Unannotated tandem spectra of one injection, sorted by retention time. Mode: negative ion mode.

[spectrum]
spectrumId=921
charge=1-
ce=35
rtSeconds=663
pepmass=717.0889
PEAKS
346.8179/4
383.0912/3
418.1484/5
443.0399/3
450.4787/4
503.1889/32
508.7640/24
548.8433/13
550.8318/46
579.4736/3
587.0453/24
610.6303/15
632.4149/15
633.0529/49
670.8852/100
699.4555/12

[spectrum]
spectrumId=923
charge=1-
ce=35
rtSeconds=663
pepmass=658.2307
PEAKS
341.1823/49
383.1823/60
412.8290/18
442.9919/64
485.1473/11
503.1393/100

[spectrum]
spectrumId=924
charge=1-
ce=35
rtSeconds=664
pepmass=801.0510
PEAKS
296.1049/20
421.1393/23
433.8958/18
477.0353/47
519.0781/18
542.8942/20
548.7936/18
579.0377/39
587.1071/25
632.8890/22
639.1550/100
664.1114/22
665.3205/81
681.1824/29
684.4872/16
699.7841/32
716.6419/85
739.9822/21
741.3344/44
754.7452/40
782.7609/27
783.5357/20

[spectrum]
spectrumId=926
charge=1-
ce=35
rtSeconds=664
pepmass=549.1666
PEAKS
503.0908/100
504.1559/3

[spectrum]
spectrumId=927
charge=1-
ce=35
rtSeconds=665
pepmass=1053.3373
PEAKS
708.8734/81
864.5774/100

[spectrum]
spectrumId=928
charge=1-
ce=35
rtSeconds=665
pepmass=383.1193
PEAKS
112.9259/17
118.9217/9
123.0056/3
125.0494/5
130.9029/7
139.0866/3
140.9888/8
142.9254/26
148.9720/3
160.9871/14
178.9464/29
184.9882/6
203.0488/29
221.1069/25
223.2372/3
235.1155/24
262.9659/25
321.0941/100
323.1337/16
365.1970/15

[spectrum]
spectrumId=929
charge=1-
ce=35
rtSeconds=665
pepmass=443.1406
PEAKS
179.0470/17
221.2603/5
251.0223/3
280.3334/4
296.0920/3
297.1237/6
298.2455/7
312.2399/3
323.1857/3
328.2516/26
341.0756/45
383.1798/100
424.1908/3
425.3630/19
426.4217/4

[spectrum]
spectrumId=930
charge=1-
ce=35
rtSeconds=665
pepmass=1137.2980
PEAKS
613.3149/13
759.3550/46
779.1436/34
825.2235/31
916.6019/40
974.8728/22
1019.6409/34
1092.3981/11
1114.2227/100

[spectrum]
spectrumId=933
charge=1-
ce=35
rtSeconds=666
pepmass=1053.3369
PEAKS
475.5219/100
549.0412/20
567.4163/30
923.6624/21
960.9200/74
1022.0858/19

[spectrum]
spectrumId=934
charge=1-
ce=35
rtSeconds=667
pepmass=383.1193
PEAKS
112.9540/24
118.9351/12
125.0183/4
130.8759/6
139.1176/4
140.9417/12
143.0185/26
160.9495/18
179.0002/27
184.9653/8
203.0253/39
221.1016/22
235.1463/22
263.0034/20
321.1405/100
323.1499/11
365.2680/18

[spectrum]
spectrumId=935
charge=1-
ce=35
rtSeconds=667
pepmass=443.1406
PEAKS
178.9764/19
221.0478/5
328.2379/5
341.0286/41
383.2140/100
425.2248/6

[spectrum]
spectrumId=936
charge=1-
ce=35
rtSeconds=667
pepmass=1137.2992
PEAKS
440.9037/22
470.2184/64
557.0756/37
649.2955/33
776.4095/100
879.3175/44
968.6663/59
983.1448/30
985.3892/44
1118.2745/24

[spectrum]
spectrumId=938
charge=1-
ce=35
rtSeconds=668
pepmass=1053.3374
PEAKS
370.9314/17
530.8532/29
555.1504/22
665.5513/25
689.7213/48
754.8535/34
821.6764/21
827.5065/43
830.6674/39
850.8842/29
873.2648/10
891.3159/100
1006.5619/32
1034.2264/47
1035.0356/47

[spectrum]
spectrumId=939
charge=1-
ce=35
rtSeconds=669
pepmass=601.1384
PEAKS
179.0023/15
221.0916/10
323.0740/4
341.1351/44
383.1707/100
443.0360/21
485.2678/3
503.2205/4
541.1613/10
583.2200/8

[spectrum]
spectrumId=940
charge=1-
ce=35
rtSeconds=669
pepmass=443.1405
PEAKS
178.9613/23
221.2420/8
323.0168/5
328.3690/12
341.0894/39
383.2663/100
399.3158/4
425.3191/8

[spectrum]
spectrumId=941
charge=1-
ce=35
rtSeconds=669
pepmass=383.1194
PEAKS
112.9805/27
118.8725/12
124.9544/7
130.8969/5
140.9780/11
142.9606/24
161.0457/21
167.0117/4
178.9137/33
184.9119/10
203.0895/50
221.0675/27
235.1485/30
245.0546/5
263.0852/25
321.1899/100
323.2201/11
365.2539/16

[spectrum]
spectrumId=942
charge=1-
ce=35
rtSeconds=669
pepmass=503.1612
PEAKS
161.1248/7
179.0295/8
179.8764/7
221.2512/5
312.0192/4
323.1959/23
324.2724/19
341.0402/45
342.0664/100
383.2519/13
384.2902/39
413.9250/39
443.9141/96
459.3802/11
472.9532/4
473.9431/14
485.3061/16
486.1356/40

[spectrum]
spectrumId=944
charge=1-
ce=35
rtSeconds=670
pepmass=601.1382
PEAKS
179.0200/13
221.0849/8
323.0789/5
340.9838/42
383.1733/100
442.9605/20
485.1885/5
503.1728/3
541.1177/7
583.2842/8

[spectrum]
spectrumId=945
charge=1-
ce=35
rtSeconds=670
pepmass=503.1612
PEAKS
221.8759/10
246.0697/7
281.9055/9
296.2198/9
306.2545/8
322.9207/27
324.2275/21
340.9928/56
342.0951/89
357.3383/7
373.9802/9
383.2351/11
384.2936/100
413.1384/25
413.9917/8
442.3103/6
443.9095/56
468.1131/30
472.8357/8
473.9452/9
485.0555/26
486.0270/64

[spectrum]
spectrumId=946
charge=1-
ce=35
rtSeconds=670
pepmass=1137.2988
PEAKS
603.1392/18
633.1259/71
651.3760/49
659.2185/38
703.6640/31
854.7412/38
974.9033/22
983.0455/37
1001.4624/100
1050.9052/90
1091.0594/24
1092.5647/64
1101.0229/20
1118.9882/16

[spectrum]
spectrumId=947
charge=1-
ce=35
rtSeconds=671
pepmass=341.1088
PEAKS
100.9018/11
113.0088/14
118.9381/12
130.9018/10
142.9855/25
148.9237/4
160.9131/30
175.9253/3
178.9856/100
221.0103/33
238.2004/4
250.7977/4
305.0663/5
310.9462/6
322.0421/8
323.0718/10

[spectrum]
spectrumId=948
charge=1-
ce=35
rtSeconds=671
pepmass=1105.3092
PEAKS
452.1694/5
547.1146/9
599.3007/3
624.3039/3
776.3535/4
780.3926/10
781.2112/5
891.2180/9
894.4232/4
924.6094/11
1006.8568/13
1021.0625/6
1030.5883/7
1065.8502/12
1086.0675/100

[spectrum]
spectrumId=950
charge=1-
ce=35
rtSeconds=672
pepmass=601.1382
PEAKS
179.0240/13
221.0371/5
280.9562/4
323.1432/6
341.0799/43
383.1929/100
442.9380/19
541.2346/6
583.2290/6

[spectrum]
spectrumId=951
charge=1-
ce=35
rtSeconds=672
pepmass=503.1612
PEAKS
167.0050/5
179.0867/21
246.9509/4
305.9449/15
323.1753/38
324.1622/35
340.9966/16
342.1437/24
357.2379/4
359.2953/9
383.3877/11
384.0615/49
399.2647/6
413.9877/16
441.9250/9
443.8801/23
460.4550/12
468.2516/15
474.1820/11
485.2749/79
486.2337/100
487.1214/11

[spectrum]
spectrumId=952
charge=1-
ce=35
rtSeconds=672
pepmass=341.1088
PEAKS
100.9505/7
113.0546/13
119.0714/5
142.9507/24
160.9770/20
178.9213/100
221.1600/23
238.0743/8
250.9561/4
280.2846/6
281.1188/5
298.1579/8
299.0940/3
322.0993/5
323.0798/20

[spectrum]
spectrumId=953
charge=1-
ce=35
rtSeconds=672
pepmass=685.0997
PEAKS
495.1580/8
505.3411/9
518.3068/10
531.1816/27
540.1858/14
601.1501/6
624.2742/19
640.4031/28
649.2388/10
666.2355/100

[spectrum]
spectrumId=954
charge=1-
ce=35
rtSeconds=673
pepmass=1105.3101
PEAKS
420.3727/7
446.0373/4
601.1536/15
612.9916/11
644.0306/4
743.9434/7
781.3429/6
844.0359/22
887.0645/7
893.8987/11
947.9170/24
1006.4463/18
1014.5322/4
1030.7950/7
1032.3799/4
1065.9879/3
1086.0232/100
1086.8137/16

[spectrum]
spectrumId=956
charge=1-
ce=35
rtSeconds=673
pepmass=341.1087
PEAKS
100.9781/5
112.9809/5
118.8606/3
142.9276/10
160.9696/13
179.0146/100
220.9989/38
280.9876/7
305.0385/4
323.2521/20

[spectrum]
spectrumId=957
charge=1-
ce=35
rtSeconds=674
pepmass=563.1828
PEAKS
329.0822/6
340.8631/16
368.1064/12
372.1649/5
382.9489/24
448.3848/7
461.2443/8
478.1495/16
478.8243/24
517.2709/100
519.6934/36
521.4372/22
533.3427/18
545.1058/66
545.7783/25

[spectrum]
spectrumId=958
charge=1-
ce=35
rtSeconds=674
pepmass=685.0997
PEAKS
254.1667/15
300.9709/54
349.2328/16
369.3735/23
378.9025/26
400.7338/12
410.7866/52
432.4571/34
466.8979/9
485.1584/16
490.2919/37
549.3168/18
600.8265/100
640.4001/27
642.0456/18
666.9258/21
668.5349/30

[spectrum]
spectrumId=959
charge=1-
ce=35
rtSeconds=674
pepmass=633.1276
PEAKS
358.3024/96
425.1356/24
472.1981/40
484.0757/25
512.4634/57
525.7006/27
547.3646/100
616.3676/92
616.9703/58
617.7365/43

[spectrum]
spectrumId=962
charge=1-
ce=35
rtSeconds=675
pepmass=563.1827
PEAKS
478.9523/7
517.2800/100

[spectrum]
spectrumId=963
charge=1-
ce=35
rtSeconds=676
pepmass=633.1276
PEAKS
424.9770/27
426.0577/41
466.9360/6
467.9751/8
504.1677/7
550.1944/5
587.1768/38
588.0141/100
592.1145/3

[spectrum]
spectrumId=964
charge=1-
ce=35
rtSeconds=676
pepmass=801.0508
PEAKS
383.2891/16
414.8574/8
476.8660/12
570.4150/12
601.3073/12
608.1782/9
632.5394/15
664.4814/8
665.2873/100
673.2890/9
686.0518/9
694.4313/14
716.7615/47
718.0370/6
741.2064/12
754.0190/12
754.6689/15
756.5100/11
757.5964/10
782.4526/43
783.5369/13
785.3222/24

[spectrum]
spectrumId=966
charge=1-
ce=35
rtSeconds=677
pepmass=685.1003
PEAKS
314.8651/6
476.3933/4
477.0087/63
519.1019/8
601.1163/5
638.9274/100
640.3499/9
641.2004/3
666.4880/4
667.3928/7

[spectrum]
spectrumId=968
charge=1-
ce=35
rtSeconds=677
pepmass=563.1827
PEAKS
517.3331/100

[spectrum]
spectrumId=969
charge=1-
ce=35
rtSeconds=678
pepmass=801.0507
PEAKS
383.3481/44
464.8685/62
548.2386/42
591.3610/30
592.6791/38
618.8709/33
625.1088/28
628.5142/28
633.0126/32
638.0069/26
650.9673/37
665.3304/95
666.0538/28
710.2779/31
716.6360/86
717.2543/34
754.9356/78
756.5605/30
757.4973/30
765.3386/54
782.4245/100
783.0961/96

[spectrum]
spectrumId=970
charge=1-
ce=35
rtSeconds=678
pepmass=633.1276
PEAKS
461.1016/25
487.9988/13
527.8028/12
549.7916/77
550.4675/40
560.1373/50
561.8751/28
573.2106/16
574.4472/9
592.6506/57
602.1546/9
615.6870/29
616.3071/22
617.5704/100

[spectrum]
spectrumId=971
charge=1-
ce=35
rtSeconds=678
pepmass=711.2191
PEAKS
264.0223/4
315.1781/3
323.1965/3
351.2137/8
369.1096/6
383.3711/5
442.7797/3
503.1030/10
517.3862/4
522.2579/4
578.9756/3
587.0472/3
604.4670/4
605.3899/8
619.0666/5
620.5491/4
627.0526/24
665.0650/100
666.5638/3
676.5038/6
690.0490/3
693.3362/36

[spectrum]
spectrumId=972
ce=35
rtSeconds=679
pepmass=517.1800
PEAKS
160.9775/3
179.0224/26
193.1120/5
221.0827/11
263.1488/6
323.1336/4
337.2110/100
341.2253/5
355.2540/4
499.3554/14

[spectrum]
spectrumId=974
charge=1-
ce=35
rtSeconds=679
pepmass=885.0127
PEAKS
378.9326/50
380.0091/53
380.8209/80
542.1979/24
545.2584/16
631.2809/14
632.5212/17
674.6083/16
676.8507/20
716.5357/75
721.2385/14
722.0755/14
723.0048/18
798.9278/25
800.2947/100
801.0308/41
811.2051/26
839.1631/96
840.6743/24
841.5112/35
866.6382/35
867.4493/22

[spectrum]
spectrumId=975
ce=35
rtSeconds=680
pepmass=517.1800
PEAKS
161.0121/7
179.0473/22
193.0372/7
221.1295/10
263.1689/6
287.2878/3
337.1232/100
341.1190/7
487.3195/4
498.7444/4
499.3791/11

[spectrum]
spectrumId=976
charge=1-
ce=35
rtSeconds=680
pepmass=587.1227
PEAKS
237.9409/6
294.1600/5
333.0809/8
340.1168/23
351.0305/17
377.7328/20
378.7534/100
379.3672/10
383.4414/5
415.0836/26
425.0130/56
427.1718/24
436.8953/7
467.1802/8
501.4077/10
503.2647/87
542.4182/36
543.3455/9
545.2396/6
568.2962/7
569.2680/45
570.3360/11

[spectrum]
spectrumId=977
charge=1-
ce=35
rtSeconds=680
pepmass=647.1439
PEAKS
517.1984/96
563.0213/64
600.9305/100
603.2914/4
629.4406/5

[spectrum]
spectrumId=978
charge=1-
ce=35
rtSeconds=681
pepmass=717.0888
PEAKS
328.1427/8
509.6169/14
547.2459/11
549.8672/14
551.5104/14
552.1367/11
556.0063/9
586.4706/9
587.7542/14
613.1771/7
632.8537/16
633.9451/100
653.4107/13
656.3771/11
671.6948/49
672.3189/9
673.8803/8
681.2692/13
688.1371/27
699.7470/30
700.5319/13
701.2401/8

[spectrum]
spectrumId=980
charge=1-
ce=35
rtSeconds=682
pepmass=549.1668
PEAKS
442.9661/5
464.9053/5
503.0950/100

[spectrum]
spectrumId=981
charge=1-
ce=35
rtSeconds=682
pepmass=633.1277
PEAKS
334.6534/12
343.4188/15
391.1664/24
421.2792/8
424.4841/16
433.4404/10
470.0557/21
471.2607/26
479.1500/9
487.0715/8
509.1697/7
547.2935/12
549.0299/14
549.7071/12
569.3306/11
573.5018/14
586.7364/100
597.3934/16
602.1415/35
603.1337/32
615.3009/100
616.2935/19

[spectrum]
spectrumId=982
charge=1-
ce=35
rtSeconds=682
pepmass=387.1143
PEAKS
244.2149/6
341.1492/100

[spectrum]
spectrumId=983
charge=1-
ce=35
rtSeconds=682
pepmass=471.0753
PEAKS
173.1773/6
195.1395/7
262.9442/22
296.3448/21
334.7054/10
354.6724/9
383.1725/11
384.0808/22
384.8720/7
386.8352/28
387.4376/48
398.4401/16
424.9756/100
426.1969/80
427.2350/14
428.1825/29
428.9817/9
429.8209/8
440.3202/41
452.3431/37
453.2137/80
454.3770/67

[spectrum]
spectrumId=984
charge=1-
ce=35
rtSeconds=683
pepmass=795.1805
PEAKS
265.1015/16
298.2457/12
379.1012/23
399.7316/9
400.3524/28
424.8961/9
452.6757/10
466.3410/16
470.1268/8
586.3578/12
586.9897/16
625.0316/11
688.7392/10
689.8887/13
710.4434/15
711.1323/16
748.3521/23
749.0818/100
750.4178/9
752.3161/9
776.4958/68
777.5184/37

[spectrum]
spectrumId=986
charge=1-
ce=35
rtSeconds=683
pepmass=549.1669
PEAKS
442.9649/5
464.5421/4
503.0878/100

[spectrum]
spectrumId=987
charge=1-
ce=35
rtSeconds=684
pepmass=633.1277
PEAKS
350.4103/6
353.2804/15
376.2511/7
383.1666/13
424.3950/13
462.8931/7
467.2092/18
497.5090/8
503.2014/17
548.8171/91
583.2137/9
584.5646/16
586.9929/100
588.5899/23
589.9151/6
591.4053/20
597.4490/15
601.9695/13
603.4761/7
614.4669/35
615.3116/35
623.5482/8

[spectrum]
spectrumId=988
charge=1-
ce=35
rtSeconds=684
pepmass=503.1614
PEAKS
160.9894/25
179.0264/50
221.0646/28
225.0933/5
233.1419/8
256.1120/6
305.0516/7
323.2267/93
341.0937/72
355.1625/6
369.1734/6
383.1573/58
401.2207/8
412.8582/17
441.3406/10
442.9451/67
458.1531/9
459.3775/10
472.6752/31
473.5219/23
484.3022/25
485.2674/100

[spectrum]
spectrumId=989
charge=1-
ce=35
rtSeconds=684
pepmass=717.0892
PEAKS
508.7423/19
545.4534/11
549.1060/9
550.9357/19
580.0515/12
586.8738/15
611.1083/6
632.9218/100
654.4295/6
670.3704/11
670.9763/88
672.2361/13
673.4130/19
674.3340/10
675.4512/8
680.4670/7
681.6072/8
686.4956/17
687.3757/15
698.3871/58
699.3816/74
700.2484/9

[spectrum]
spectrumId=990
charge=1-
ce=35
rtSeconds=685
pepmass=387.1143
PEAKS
145.0731/8
178.8681/5
240.1209/4
244.2489/99
272.2242/5
341.1008/100
342.2916/4
344.3053/6
356.1702/7
368.2686/3
369.1892/5

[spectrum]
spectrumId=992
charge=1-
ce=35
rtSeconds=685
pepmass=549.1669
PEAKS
160.9643/7
341.0366/7
442.8876/6
503.1559/100

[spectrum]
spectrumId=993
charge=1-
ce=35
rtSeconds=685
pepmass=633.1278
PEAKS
244.8107/3
424.4197/4
425.0977/18
466.9263/6
503.0364/6
526.6933/4
548.8681/12
586.9967/100
589.4480/10
602.5352/3
614.3572/6
615.4559/7

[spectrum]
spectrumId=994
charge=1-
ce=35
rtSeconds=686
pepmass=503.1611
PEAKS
160.9771/11
179.0082/22
221.1860/8
233.0648/5
256.2432/7
293.1589/5
323.1458/67
341.0391/58
355.2684/8
357.3122/6
383.1995/55
388.3942/9
441.2796/17
442.8652/41
458.2911/34
459.4007/31
461.3074/5
472.4153/24
473.3071/24
484.5567/40
485.2967/100
486.2344/5

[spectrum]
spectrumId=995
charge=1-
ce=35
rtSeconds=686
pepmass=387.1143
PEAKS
145.0219/11
240.2886/7
244.2323/100
341.1424/84
342.2624/9
343.2587/7
344.3519/5
356.3454/7
357.1618/4
368.0128/4
369.2339/7

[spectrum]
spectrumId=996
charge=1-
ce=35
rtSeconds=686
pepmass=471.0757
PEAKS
224.2699/4
258.2443/9
259.1476/6
336.2453/3
341.0820/4
352.8047/7
354.2910/8
355.3218/17
382.4090/10
397.2578/5
406.1978/4
425.2242/7
426.2338/100
427.4144/41
428.2024/13
429.4050/5
435.1665/3
440.2410/14
441.2460/7
452.2299/29
453.2032/28
454.3310/16

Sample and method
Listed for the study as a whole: food metagenome, blank sample
MS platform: LTQ-FT (Thermo Fisher Scientific)
Sample: organism: food metagenome; food: Natto
Data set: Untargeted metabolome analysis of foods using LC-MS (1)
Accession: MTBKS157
